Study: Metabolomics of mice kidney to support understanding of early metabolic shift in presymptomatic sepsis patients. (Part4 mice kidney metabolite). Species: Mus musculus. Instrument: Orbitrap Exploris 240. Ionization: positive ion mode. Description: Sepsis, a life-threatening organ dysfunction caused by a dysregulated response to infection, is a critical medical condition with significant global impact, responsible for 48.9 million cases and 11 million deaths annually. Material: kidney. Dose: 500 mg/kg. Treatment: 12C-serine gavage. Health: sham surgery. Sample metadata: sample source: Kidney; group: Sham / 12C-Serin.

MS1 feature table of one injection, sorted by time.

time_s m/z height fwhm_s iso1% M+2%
403 336.542 5.3e5 3 - -
403 702.718 5.0e5 3 123 -
403 430.265 4.6e5 5 - -
403 723.805 4.4e5 3 - -
403 393.756 3.6e5 3 - -
403 73.065 3.1e5 3 - -
403 709.397 2.9e5 3 - -
403 559.345 2.8e5 3 - -
403 627.346 2.7e5 3 - -
403 167.107 2.7e5 12 - -
403 660.143 2.6e5 3 - -
403 541.296 2.2e5 3 - -
403 627.096 2.0e5 3 - -
404 275.113 6.3e5 5 - -
404 735.688 6.2e5 3 - -
404 524.830 5.8e5 4 66 -
404 407.266 5.1e5 3 - -
404 309.181 4.7e5 3 - -
404 710.712 4.4e5 3 - -
404 723.604 4.0e5 3 - -
404 591.809 3.8e5 3 - -
404 735.939 3.7e5 3 - -
404 684.400 2.2e5 3 - -
404 724.208 2.1e5 3 - -
404 548.304 2.0e5 3 - -
404 416.230 1.6e5 3 - -
405 679.757 9.7e5 3 120 -
405 807.919 8.8e5 5 62 -
405 510.069 8.0e5 3 55 -
405 646.536 7.3e5 3 - -
405 713.424 7.2e5 3 37 -
405 699.673 7.2e5 3 - -
405 510.320 7.1e5 3 - -
405 357.215 7.0e5 3 50 -
405 774.034 6.2e5 2 - -
405 261.145 5.9e5 3 - -
405 373.245 5.0e5 3 - -
405 682.411 4.4e5 3 - -
405 646.336 4.2e5 3 - -
405 699.925 4.0e5 3 - -
405 646.937 3.8e5 3 - -
405 807.669 3.7e5 3 127 -
405 366.202 3.7e5 5 - -
405 774.200 3.7e5 3 - -
405 774.366 3.6e5 3 - -
405 730.065 3.4e5 3 122 -
405 644.333 2.9e5 3 - -
405 578.340 2.8e5 5 - -
405 760.485 2.5e5 3 - -
405 352.187 2.4e5 6 - -
405 755.374 2.2e5 3 92 -
405 928.841 2.2e5 3 - -
405 662.884 1.4e6 3 76 -
405 499.804 8.2e5 3 58 -
405 708.361 5.6e5 3 - -
405 621.720 5.4e5 3 62 -
405 340.260 5.2e5 2 - -
405 380.218 4.6e5 2 - -
405 206.154 4.0e5 3 - -
405 336.192 3.7e5 3 - -
405 285.124 3.1e5 4 - -
405 402.200 2.9e5 4 - -
405 639.346 2.6e5 7 74 -
405 744.062 2.5e5 3 208 -
405 852.465 2.4e5 3 - -
405 123.117 2.4e5 3 - -
405 405.215 2.3e5 3 - -
406 642.352 1.5e6 3 69 -
406 708.563 1.2e6 3 - -
406 566.352 1.1e6 3 67 -
406 578.852 1.1e6 3 56 -
406 708.763 1.0e6 3 - -
406 708.964 8.8e5 3 - -
406 885.702 6.9e5 3 - -
406 588.995 6.5e5 3 94 -
406 885.451 6.2e5 3 - -
406 550.327 6.0e5 3 - -
406 180.102 6.0e5 3 - -
406 597.838 5.6e5 3 - -
406 588.018 5.0e5 3 - -
406 767.579 4.2e5 3 - -
406 821.773 4.1e5 3 144 -
406 764.919 3.3e5 3 - -
406 767.722 3.2e5 5 - -
406 630.581 3.2e5 3 - -
406 630.381 3.0e5 3 - -
406 886.203 2.9e5 3 - -
406 805.423 2.6e5 6 - -
406 166.086 2.4e5 3 - -
407 281.150 1.6e6 3 - -
407 606.316 1.1e6 3 69 -
407 767.437 5.7e5 3 - -
407 604.846 5.1e5 3 51 -
407 767.293 4.5e5 4 - -
407 688.369 4.0e5 3 60 -
407 190.086 3.8e5 10 - -
407 233.102 3.3e5 5 - -
407 315.105 2.6e5 5 - -
407 310.150 2.4e5 5 - -
407 905.487 2.4e5 3 - -
407 783.096 2.2e5 5 - -
407 293.123 1.7e5 3 - -
407 777.864 1.6e5 4 - -
407 564.360 1.5e6 3 - -
407 694.915 1.0e6 3 - -
407 694.664 6.5e5 2 116 -
407 421.245 5.8e5 3 - -
407 723.174 5.2e5 3 102 -
407 737.364 3.9e5 4 72 -
407 796.438 3.8e5 3 - -
407 346.324 3.6e5 3 - -
407 751.897 2.9e5 3 74 -
407 723.927 2.4e5 3 - -
407 676.357 1.7e5 3 - -
408 572.815 9.5e5 3 48 -
408 762.780 8.6e5 3 129 -
408 572.587 7.6e5 3 - -
408 572.338 6.5e5 4 - -
408 423.258 5.8e5 3 - -
408 589.824 5.5e5 5 58 -
408 605.296 5.0e5 3 - -
408 565.013 4.9e5 3 68 -
408 193.143 3.8e5 6 - -
408 691.721 3.0e5 3 128 -
408 782.904 2.5e5 3 - -
408 740.173 2.3e5 4 - -
408 931.482 2.0e5 3 - -
408 117.091 1.9e5 7 - -
408 762.402 1.7e5 5 - -
408 744.912 1.7e5 3 - -
409 401.276 1.8e6 3 19 -
409 199.144 8.0e5 3 - -
409 394.234 5.8e5 3 - -
409 549.315 5.8e5 3 62 -
409 613.373 4.4e5 3 - -
409 306.145 4.4e5 3 - -
409 663.150 4.0e5 3 - -
409 299.140 3.8e5 3 - -
409 759.941 3.0e5 3 - -
409 720.376 2.8e5 3 130 -
409 617.676 2.5e5 3 148 -
409 533.649 6.2e5 3 - -
409 681.705 5.8e5 3 134 -
409 502.785 5.1e5 3 - -
409 472.765 4.7e5 3 - -
409 820.440 4.4e5 3 - -
409 813.991 4.2e5 3 - -
409 755.455 4.1e5 3 91 -
409 567.093 3.3e5 3 - -
409 566.842 3.1e5 3 - -
409 818.421 2.1e5 4 - -
409 893.476 2.0e5 4 133 -
410 839.474 1.5e6 3 101 -
410 608.385 9.8e5 3 - -
410 803.445 8.2e5 3 - -
410 803.302 7.1e5 3 - -
410 249.127 6.5e5 3 - -
410 428.797 5.7e5 3 - -
411 580.664 1.7e6 3 59 -
411 697.197 1.6e6 3 - -
411 580.832 1.6e6 3 - -
411 870.243 1.3e6 3 63 -
411 557.335 1.1e6 4 18 -
411 673.791 1.1e6 3 - -
411 188.128 6.6e5 3 - -
411 498.832 6.5e5 3 43 -
411 673.391 6.3e5 3 - -
411 441.250 6.1e5 3 - -
411 841.735 5.7e5 3 - -
411 433.248 5.7e5 3 - -
411 719.147 5.6e5 3 - -
411 762.743 5.6e5 2 114 -
411 803.731 5.3e5 3 - -
411 718.897 5.1e5 3 100 -
411 884.476 4.7e5 5 - -
411 841.483 4.7e5 3 130 -
411 707.381 4.1e5 5 - -
411 153.091 2.6e5 3 - -
411 107.085 2.2e5 3 - -
411 125.096 2.1e5 4 - -
411 875.983 1.9e5 6 - -
411 792.748 1.3e6 3 98 -
411 474.283 1.2e6 3 - -
411 855.096 8.4e5 3 - -
411 387.260 5.8e5 3 - -
411 803.875 5.0e5 3 - -
411 302.207 4.6e5 2 - -
411 795.067 4.4e5 3 - -
411 403.255 3.5e5 3 - -
411 317.126 2.7e5 3 - -
412 684.387 1.8e6 3 74 -
412 890.146 1.2e6 3 141 -
412 811.749 8.9e5 3 136 -
412 559.317 8.2e5 3 71 -
412 706.838 6.1e5 3 - -
412 417.271 3.9e5 5 - -
412 673.859 3.5e5 3 - -
412 804.073 2.1e5 3 - -
413 172.133 1.5e6 5 - -
413 807.178 1.2e6 5 - -
413 806.928 1.2e6 4 73 -
413 86.096 9.5e5 3 - -
413 350.207 9.5e5 5 - -
413 656.691 8.5e5 3 106 -
413 342.239 8.1e5 3 - -
413 226.141 8.1e5 4 - -
413 155.107 7.2e5 5 - -
413 642.851 6.9e5 3 - -
413 132.102 6.8e5 5 - -
413 645.744 6.5e5 5 - -
413 806.678 6.5e5 5 57 -
413 656.389 6.0e5 3 - -
413 757.073 5.4e5 3 - -
413 856.798 5.3e5 3 - -
413 372.190 5.0e5 7 - -
413 479.774 4.9e5 3 56 -
413 642.601 4.9e5 3 107 -
413 819.982 4.4e5 3 - -
413 736.269 3.8e5 3 - -
413 794.941 3.5e5 3 - -
413 109.101 3.4e5 9 - -
413 523.349 3.2e5 4 - -
413 173.117 3.2e5 3 - -
413 707.174 2.3e5 3 - -
413 858.811 2.2e5 3 - -
413 773.406 1.5e6 3 120 -
413 585.385 1.4e6 3 72 -
413 571.319 1.3e6 5 - -
413 763.638 8.4e5 3 - -
413 645.945 8.3e5 4 - -
413 703.392 8.2e5 5 - -
413 650.160 7.7e5 3 - -
413 781.323 7.6e5 3 - -
413 721.057 7.2e5 3 90 -
413 387.297 7.1e5 5 - -
413 712.890 6.9e5 3 75 -
413 781.103 6.3e5 3 140 -
413 713.140 6.0e5 3 - -
413 703.294 5.9e5 3 - -
413 703.092 5.8e5 4 62 -
413 781.213 5.4e5 4 - -
413 878.862 5.2e5 3 - -
413 789.221 5.1e5 3 - -
413 707.675 4.5e5 3 - -
413 645.543 4.3e5 3 - -
413 833.121 4.0e5 3 90 -
413 413.276 4.0e5 3 - -
413 625.342 4.0e5 3 - -
414 732.687 1.3e6 3 136 -
414 200.128 1.3e6 3 - -
414 521.289 1.3e6 3 - -
414 761.089 1.2e6 3 124 -
414 571.069 1.1e6 3 86 -
414 695.370 1.1e6 3 123 -
414 809.083 8.4e5 3 132 -
414 733.439 8.1e5 3 - -
414 764.039 7.4e5 3 - -
414 812.697 7.4e5 3 - -
414 650.761 7.2e5 3 - -
414 763.839 7.0e5 3 - -
414 819.443 7.0e5 3 - -
414 847.692 6.7e5 5 73 -
414 678.558 6.4e5 3 - -
414 373.245 6.3e5 7 - -
414 389.219 6.3e5 4 - -
414 878.984 6.2e5 3 - -
414 812.948 6.2e5 3 - -
414 359.229 6.2e5 3 - -
414 788.590 6.1e5 3 - -
414 678.357 5.7e5 3 - -
414 678.156 5.6e5 3 - -
414 919.684 4.8e5 3 - -
414 766.094 4.4e5 3 - -
414 782.089 4.4e5 3 96 -
414 768.951 4.3e5 4 - -
414 878.737 4.3e5 3 - -
414 571.820 3.8e5 3 - -
415 267.132 1.6e6 3 - -
415 762.942 1.4e6 3 102 -
415 590.631 1.2e6 3 90 -
415 316.223 8.9e5 9 - -
415 795.441 6.1e5 5 - -
415 332.218 5.5e5 5 - -
415 596.581 5.5e5 3 - -
415 788.301 5.4e5 3 - -
415 885.439 5.1e5 2 - -
415 847.442 5.0e5 4 163 -
415 581.326 4.2e5 3 - -
415 678.757 4.2e5 3 - -
415 95.085 3.9e5 7 - -
415 699.401 3.7e5 3 - -
415 472.256 2.9e5 3 - -
415 624.551 1.6e6 3 - -
415 624.350 1.3e6 3 - -
415 624.752 1.3e6 3 - -
415 530.355 1.3e6 3 - -
415 636.695 8.6e5 3 97 -
415 456.282 6.1e5 3 - -
415 331.163 5.9e5 3 - -
415 415.304 4.8e5 3 - -
415 780.938 4.2e5 3 - -
415 72.081 3.9e5 3 - -
415 858.947 3.0e5 5 - -
415 891.103 2.7e5 3 - -
415 936.514 2.5e5 4 - -
416 628.367 1.5e6 3 - -
416 650.350 1.5e6 2 30 -
416 783.711 1.3e6 3 - -
416 686.723 1.2e6 3 116 -
416 578.377 1.1e6 3 - -
416 619.328 1.0e6 3 60 -
416 783.962 9.4e5 3 57 -
416 468.743 8.1e5 3 - -
416 792.415 5.4e5 5 - -
416 731.180 5.2e5 3 - -
416 753.909 5.1e5 4 - -
416 627.173 4.6e5 3 - -
416 754.159 4.6e5 6 - -
416 874.472 4.3e5 6 - -
416 826.102 3.8e5 3 - -
416 627.374 3.6e5 3 - -
416 656.610 3.5e5 3 - -
416 374.229 3.3e5 5 - -
416 656.356 2.6e5 3 - -
417 276.181 1.0e6 3 - -
417 831.463 9.4e5 3 148 -
417 619.578 8.7e5 3 - -
417 740.413 7.6e5 3 144 -
417 407.229 5.0e5 5 - -
417 682.330 4.2e5 3 - -
417 360.213 3.5e5 3 - -
417 770.926 1.1e6 2 - -
417 435.260 7.9e5 3 - -
417 734.910 5.7e5 9 - -
417 655.816 4.7e5 3 - -
417 777.936 4.6e5 3 - -
417 819.830 4.2e5 3 - -
417 498.804 4.1e5 5 58 -
417 768.618 3.9e5 4 - -
417 770.454 3.4e5 3 - -
418 545.817 6.6e5 3 - -
418 819.428 5.2e5 4 - -
418 683.191 3.1e5 3 - -
418 841.766 3.1e5 3 - -
418 735.160 2.9e5 3 - -
418 842.436 2.7e5 5 - -
418 115.075 2.1e5 9 - -
419 672.976 1.4e6 3 - -
419 673.177 1.3e6 3 - -
419 672.776 8.6e5 3 - -
419 435.208 6.7e5 3 - -
419 380.218 6.1e5 3 - -
419 673.579 5.4e5 4 - -
419 933.403 5.4e5 5 - -
419 840.969 5.0e5 3 - -
419 933.347 4.9e5 3 - -
419 933.583 4.5e5 4 - -
419 933.230 4.2e5 4 - -
419 771.156 3.5e5 3 - -
419 415.292 1.5e6 3 22 -
419 933.465 8.2e5 3 - -
419 346.234 6.0e5 3 - -
419 401.262 5.5e5 3 - -
419 437.274 4.3e5 3 - -
419 770.861 3.9e5 3 - -
419 589.982 3.6e5 3 83 -
419 730.919 3.3e5 3 - -
419 782.407 1.9e5 6 - -
419 610.304 1.8e5 3 - -
420 763.173 1.7e6 3 - -
420 901.928 1.5e6 3 - -
420 902.020 1.5e6 3 - -
420 827.186 1.4e6 3 - -
420 708.803 1.4e6 3 - -
420 902.111 1.4e6 3 - -
420 708.946 1.3e6 3 - -
420 763.634 1.3e6 3 - -
420 826.604 1.1e6 3 157 -
420 320.207 1.0e6 3 - -
420 901.747 1.0e6 3 - -
420 902.294 6.1e5 3 - -
420 754.351 5.4e5 3 - -
420 828.683 4.7e5 3 - -
420 537.839 4.2e5 3 - -
420 662.126 4.0e5 4 - -
420 901.658 3.9e5 3 - -
420 661.878 3.5e5 3 - -
420 902.475 3.4e5 3 - -
420 725.186 3.2e5 5 - -
420 831.265 3.1e5 4 - -
420 934.758 2.7e5 4 - -
420 871.459 2.7e5 5 - -
420 700.375 2.5e5 3 - -
420 780.432 2.2e5 5 - -
420 842.779 2.1e5 3 - -
420 632.336 1.6e5 4 - -
421 618.600 1.6e6 3 - -
421 708.874 1.4e6 3 - -
421 902.201 1.3e6 3 - -
421 618.099 1.3e6 3 - -
